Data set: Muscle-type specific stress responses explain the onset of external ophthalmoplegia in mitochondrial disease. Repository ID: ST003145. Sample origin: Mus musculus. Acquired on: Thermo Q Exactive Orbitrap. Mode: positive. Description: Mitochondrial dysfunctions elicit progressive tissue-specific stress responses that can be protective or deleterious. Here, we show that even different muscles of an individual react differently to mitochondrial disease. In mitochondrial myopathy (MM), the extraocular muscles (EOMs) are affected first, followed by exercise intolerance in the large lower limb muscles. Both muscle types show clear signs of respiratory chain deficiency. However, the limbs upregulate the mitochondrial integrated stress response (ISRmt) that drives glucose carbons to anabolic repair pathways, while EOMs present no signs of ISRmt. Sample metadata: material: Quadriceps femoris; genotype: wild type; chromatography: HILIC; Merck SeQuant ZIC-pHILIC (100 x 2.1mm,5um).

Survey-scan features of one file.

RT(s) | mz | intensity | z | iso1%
356 | 262.179 | 2.9e5 | - | -
356 | 188.201 | 2.3e5 | - | -
356 | 410.975 | 1.8e5 | - | -
356 | 327.008 | 1.7e5 | - | -
356 | 60.081 | 1.7e5 | - | -
357 | 137.034 | 3.9e5 | - | -
357 | 472.175 | 2.4e5 | - | -
357 | 67.029 | 2.0e5 | - | -
357 | 244.118 | 2.0e5 | - | -
358 | 240.109 | 1.3e6 | - | -
358 | 182.104 | 1.1e6 | - | -
358 | 85.028 | 6.2e5 | - | -
358 | 177.000 | 4.5e5 | - | -
358 | 194.118 | 3.7e5 | - | -
358 | 126.055 | 1.8e5 | - | -
360 | 204.112 | 1.2e6 | - | -
360 | 178.072 | 4.7e5 | - | -
360 | 204.106 | 3.0e5 | - | -
360 | 203.995 | 2.9e5 | - | -
360 | 55.029 | 2.3e5 | - | -
360 | 136.038 | 1.8e5 | - | -
360 | 220.950 | 1.8e5 | - | -
360 | 182.007 | 1.7e5 | - | -
360 | 128.071 | 1.5e5 | - | -
361 | 59.061 | 9.8e5 | - | -
361 | 317.048 | 8.1e5 | - | -
361 | 265.129 | 7.5e5 | - | -
361 | 154.072 | 7.3e5 | - | -
361 | 119.035 | 6.5e5 | - | -
361 | 160.025 | 6.3e5 | - | -
361 | 348.974 | 4.6e5 | - | -
361 | 218.966 | 4.5e5 | - | -
361 | 311.040 | 4.4e5 | - | -
361 | 364.136 | 3.9e5 | - | -
361 | 145.099 | 2.5e5 | - | -
361 | 165.095 | 2.5e5 | - | -
361 | 308.956 | 2.5e5 | - | -
361 | 129.102 | 2.0e5 | - | -
361 | 296.063 | 1.6e5 | - | -
361 | 112.087 | 1.5e5 | - | -
362 | 200.054 | 1.4e6 | - | -
362 | 112.051 | 1.2e6 | - | -
362 | 228.098 | 1.1e6 | - | -
362 | 137.090 | 6.0e5 | - | -
362 | 339.030 | 5.9e5 | - | -
362 | 286.974 | 5.8e5 | - | -
362 | 137.056 | 5.3e5 | - | -
362 | 78.956 | 5.0e5 | - | -
362 | 264.992 | 4.9e5 | - | -
362 | 229.064 | 3.7e5 | - | -
362 | 116.107 | 3.0e5 | - | -
362 | 213.123 | 2.8e5 | - | -
362 | 201.123 | 2.3e5 | - | -
362 | 159.113 | 2.3e5 | - | -
362 | 138.030 | 2.2e5 | - | -
362 | 217.068 | 2.0e5 | - | -
363 | 156.138 | 1.2e6 | - | -
363 | 239.050 | 4.9e5 | - | -
363 | 72.081 | 4.7e5 | - | -
363 | 221.002 | 4.0e5 | - | -
363 | 144.108 | 3.3e5 | - | -
363 | 204.139 | 2.8e5 | - | -
363 | 135.003 | 2.8e5 | - | -
363 | 130.159 | 2.8e5 | - | -
363 | 146.081 | 2.3e5 | - | -
363 | 148.097 | 2.2e5 | - | -
364 | 204.115 | 1.4e6 | 1 | 24
364 | 85.028 | 9.9e5 | - | -
364 | 197.078 | 4.7e5 | - | -
364 | 204.202 | 4.2e5 | - | -
364 | 222.036 | 3.6e5 | - | -
364 | 250.080 | 2.5e5 | - | -
364 | 100.112 | 1.8e5 | - | -
364 | 101.071 | 1.7e5 | - | -
364 | 243.010 | 1.5e5 | - | -
364 | 83.056 | 1.5e5 | - | -
365 | 196.984 | 7.1e5 | - | -
365 | 205.121 | 6.4e5 | - | -
365 | 231.160 | 4.0e5 | - | -
365 | 372.186 | 3.1e5 | - | -
365 | 70.065 | 2.5e5 | - | -
365 | 207.131 | 1.4e5 | - | -
367 | 236.164 | 3.9e5 | - | -
367 | 326.254 | 2.3e5 | - | -
367 | 147.998 | 2.3e5 | - | -
367 | 215.125 | 2.3e5 | - | -
368 | 232.129 | 1.5e5 | - | -
369 | 86.096 | 9.9e5 | - | -
369 | 310.132 | 5.8e5 | - | -
369 | 239.103 | 3.1e5 | - | -
369 | 292.121 | 2.2e5 | - | -
370 | 131.045 | 4.0e5 | - | -
370 | 274.140 | 3.3e5 | - | -
370 | 297.153 | 2.7e5 | - | -
370 | 291.106 | 2.7e5 | - | -
370 | 332.114 | 2.2e5 | - | -
370 | 267.120 | 2.0e5 | - | -
370 | 215.139 | 1.8e5 | - | -
370 | 225.054 | 1.7e5 | - | -
371 | 269.124 | 9.3e5 | - | -
